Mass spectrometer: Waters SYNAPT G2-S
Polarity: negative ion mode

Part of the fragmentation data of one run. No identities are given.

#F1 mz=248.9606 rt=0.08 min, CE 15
(67.954,100.0); (86.560,33.3)

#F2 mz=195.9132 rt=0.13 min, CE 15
(131.896,51.9); (132.906,66.4); (152.891,55.6); (160.922,100.0)

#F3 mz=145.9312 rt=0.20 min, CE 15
(57.632,66.7); (90.023,100.0)

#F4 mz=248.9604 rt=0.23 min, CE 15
(121.032,89.5); (136.921,100.0); (180.912,84.2)

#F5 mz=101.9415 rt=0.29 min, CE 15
(76.555,100.0)

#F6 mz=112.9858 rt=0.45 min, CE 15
(65.527,100.0)

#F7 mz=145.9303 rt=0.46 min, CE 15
(66.294,100.0)

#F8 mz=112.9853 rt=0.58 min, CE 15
(77.387,100.0)

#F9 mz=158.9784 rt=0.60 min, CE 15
(116.985,100.0)

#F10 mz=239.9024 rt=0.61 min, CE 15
(84.960,100.0)

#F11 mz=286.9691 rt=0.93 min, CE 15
(96.020,4.8); (96.962,2.1); (99.961,2.8); (100.076,3.6)
(103.921,2.4); (109.052,2.0); (111.008,3.2); (124.015,44.1)
(127.958,5.3); (139.026,2.3); (152.915,2.6); (153.957,2.8)
(167.021,100.0); (167.882,6.9); (168.019,3.1); (169.877,4.4)
(170.016,2.5); (204.181,2.3); (245.987,3.8); (270.833,2.0)

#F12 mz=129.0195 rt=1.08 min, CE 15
(65.311,100.0)

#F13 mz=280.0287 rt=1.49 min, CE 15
(94.926,13.6); (105.033,31.4); (119.035,15.7); (137.026,17.9)
(141.993,18.6); (149.931,18.6); (151.001,22.1); (158.059,79.1)
(158.065,28.8); (183.033,66.4); (194.002,17.0); (198.059,32.9)
(200.061,26.4); (202.047,17.1); (216.054,15.7); (222.001,21.4)
(235.033,22.1); (237.010,64.3); (237.018,41.4); (239.018,22.1)
(262.017,100.0); (280.032,73.9)

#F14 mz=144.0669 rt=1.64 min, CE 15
(117.965,100.0)

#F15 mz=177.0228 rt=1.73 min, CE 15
(83.027,100.0); (85.031,56.4); (96.022,53.9); (110.036,53.9)
(123.009,41.0); (123.992,50.6); (130.051,89.7); (136.908,71.8)
(138.028,88.9); (138.033,44.4); (177.024,48.7)

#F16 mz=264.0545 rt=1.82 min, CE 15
(121.029,20.7); (121.069,23.2); (122.036,37.5); (123.042,16.8)
(123.048,28.8); (124.002,27.7); (124.008,100.0); (135.033,21.3)
(135.049,16.9); (137.021,60.9); (138.031,22.4); (138.035,33.9)
(147.031,25.7); (150.029,23.2); (165.044,23.8); (165.070,21.9)
(168.042,32.5); (180.011,65.7); (183.068,22.5); (186.895,28.8)
(220.064,23.4); (220.069,16.9)

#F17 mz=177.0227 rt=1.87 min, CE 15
(86.070,28.4); (99.104,20.0); (99.999,36.8); (101.995,33.7)
(116.027,100.0); (132.045,38.9); (135.031,30.5); (146.023,25.3)
(164.035,36.8)

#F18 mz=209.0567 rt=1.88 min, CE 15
(110.992,12.8); (111.043,100.0); (119.929,31.6); (121.064,23.1)
(125.060,13.7); (129.016,20.5); (132.046,29.9); (136.051,20.5)
(136.992,52.1); (138.032,12.8); (149.071,30.8); (152.060,25.6)
(168.064,55.6); (178.046,12.0); (191.004,29.1)

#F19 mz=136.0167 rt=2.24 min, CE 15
(93.036,72.2); (134.036,100.0)

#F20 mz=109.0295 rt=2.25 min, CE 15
(108.023,100.0)

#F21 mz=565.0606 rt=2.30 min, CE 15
(79.957,5.4); (93.035,20.9); (117.032,4.9); (123.046,3.1)
(137.063,3.2); (172.991,100.0); (173.996,10.0); (174.986,5.3)
(176.067,3.2); (188.091,4.7); (203.004,7.3); (204.003,6.5)
(217.048,5.9); (219.067,4.8); (245.083,4.7); (246.014,4.8)
(319.014,3.0); (361.153,10.6); (373.019,3.1); (386.075,4.3)
(446.158,4.6); (484.035,3.5)

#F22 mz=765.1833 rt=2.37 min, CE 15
(79.957,3.4); (80.966,3.1); (179.044,2.4); (212.002,100.0)
(213.006,8.9); (213.997,6.2); (252.058,2.5); (383.045,3.1)
(402.096,2.8); (510.003,2.0); (668.096,2.9)

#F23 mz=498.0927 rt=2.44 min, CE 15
(80.965,5.3); (96.963,6.1); (124.039,4.7); (124.058,5.9)
(159.045,4.4); (178.048,4.0); (178.053,4.3); (191.063,5.0)
(192.011,21.8); (193.221,5.5); (206.080,5.7); (212.002,100.0)
(213.008,4.2); (213.996,7.4); (223.107,7.5); (250.071,9.8)
(265.074,4.7); (296.133,7.2); (380.118,11.3); (406.031,6.1)
(416.979,4.2); (425.102,5.9)

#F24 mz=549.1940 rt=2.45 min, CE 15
(111.008,18.4); (113.024,57.9); (121.048,12.7); (123.007,12.7)
(127.050,21.8); (127.054,15.1); (145.063,100.0); (168.038,16.2)
(178.050,65.3); (189.104,12.3); (233.016,18.0); (251.074,15.8)
(263.070,13.2); (263.103,65.3); (331.042,12.7); (333.152,17.1)
(334.172,12.7); (347.024,12.7); (349.128,15.4); (351.149,13.2)
(356.022,14.0); (504.111,15.8)

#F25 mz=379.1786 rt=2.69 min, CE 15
(99.010,5.8); (124.078,4.9); (129.021,3.7); (130.935,3.9)
(134.063,3.7); (145.028,5.9); (146.035,3.7); (159.046,9.7)
(160.052,32.0); (161.061,7.8); (178.052,5.6); (188.048,49.2)
(202.061,11.3); (203.071,100.0); (204.075,18.9); (205.096,3.8)
(219.069,5.5); (227.117,4.2); (293.127,6.6); (301.104,4.0)
(361.172,6.3); (379.180,81.1)

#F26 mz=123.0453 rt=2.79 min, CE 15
(95.049,61.3); (123.045,100.0)

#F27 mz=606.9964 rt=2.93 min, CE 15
(80.965,2.3); (107.050,16.3); (187.007,100.0); (188.010,8.0)
(189.003,3.3); (397.002,29.5); (398.007,3.7)

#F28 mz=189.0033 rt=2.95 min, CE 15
(79.957,3.1); (107.050,95.2); (108.053,100.0); (109.056,11.7)
(189.002,4.9)

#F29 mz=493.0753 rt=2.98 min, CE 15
(71.014,2.3); (113.025,3.4); (175.025,2.9); (187.007,7.5)
(275.201,2.8); (319.190,100.0); (320.194,15.5)

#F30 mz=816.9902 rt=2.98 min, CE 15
(107.049,12.1); (152.009,2.3); (187.007,100.0); (190.015,2.1)
(298.971,2.1); (363.069,2.2); (397.003,70.5); (398.002,9.7)
(398.995,3.2); (399.007,3.9); (399.384,2.8); (411.113,2.8)
(426.898,2.8); (553.195,3.6); (609.036,7.9); (609.152,2.6)
(620.772,4.7); (663.969,2.3); (680.200,5.5); (735.220,2.6)
